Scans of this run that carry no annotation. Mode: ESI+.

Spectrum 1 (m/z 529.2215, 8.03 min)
strong (>30%): 529.220
medium (5-30%): 513.205 457.230 441.197 313.267 189.168 185.093 184.079 175.088 151.065 149.129 133.105 113.104 101.998

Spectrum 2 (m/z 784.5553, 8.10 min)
strong (>30%): 553.485 291.234 281.269 280.262 272.230 271.208 255.206 243.212 184.073 171.117
medium (5-30%): 452.312 273.216 156.108 119.086

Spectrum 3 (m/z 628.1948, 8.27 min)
strong (>30%): 355.070 299.060 223.063
medium (5-30%): 371.100 359.026 357.066 356.070 341.015 286.009 285.008 281.052 266.999 225.044 224.067

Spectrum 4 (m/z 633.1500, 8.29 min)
strong (>30%): 633.148
medium (5-30%): 357.061 356.070 301.057 299.063 167.056
weak (<5%): 505.483 504.473 488.480 486.458 361.031 355.074 281.054 223.065

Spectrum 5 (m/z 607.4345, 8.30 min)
strong (>30%): 549.259 548.282 547.256 333.245 267.002 257.197 253.195 252.143 250.917 227.184 213.164 201.162 184.072 95.089

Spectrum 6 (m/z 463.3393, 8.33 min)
strong (>30%): 463.337
medium (5-30%): 446.175 313.118 312.333 299.072 294.313 287.159 282.039 226.044 201.114 175.122 167.059 153.051 133.099

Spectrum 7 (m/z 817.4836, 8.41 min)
strong (>30%): 817.478 543.290 184.072
medium (5-30%): 655.428 544.308 516.279 516.247 515.253 317.097 104.853
weak (<5%): 801.460 545.304 181.078 150.099

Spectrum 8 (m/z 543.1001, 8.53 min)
strong (>30%): 543.101
weak (<5%): 523.333 466.994 361.032 265.083 248.170 227.044 226.073 223.059 207.104 184.894 151.107 121.098 119.052

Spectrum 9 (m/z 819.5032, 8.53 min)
strong (>30%): 819.507
medium (5-30%): 543.284 518.283 517.276 184.073
weak (<5%): 647.189 595.333 511.161 405.314 393.298 247.194 242.206 121.103 95.086

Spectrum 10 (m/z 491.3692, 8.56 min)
strong (>30%): 491.367
medium (5-30%): 489.323 431.107 408.783 355.419 314.812 254.072 251.098 251.045 221.152 218.122 214.075 137.097 135.106

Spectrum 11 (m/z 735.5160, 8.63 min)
strong (>30%): 735.520
medium (5-30%): 691.437 673.519
weak (<5%): 674.526 636.468 401.229 385.320 377.253 365.272 268.203 185.079 184.075 121.104 97.100

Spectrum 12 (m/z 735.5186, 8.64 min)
strong (>30%): 733.484 687.523 674.530 673.523 630.438 490.317 426.824 387.295 272.147 261.191 184.077 175.147 147.119 123.117

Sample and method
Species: Oculina patagonica
Acquired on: maXis
Run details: setting: 20 °C; treatment: coral with the two vibrios in separate membranes; method: C18 reversed phase, ESI positive, maXis Q-TOF; material: coral tissue
Title: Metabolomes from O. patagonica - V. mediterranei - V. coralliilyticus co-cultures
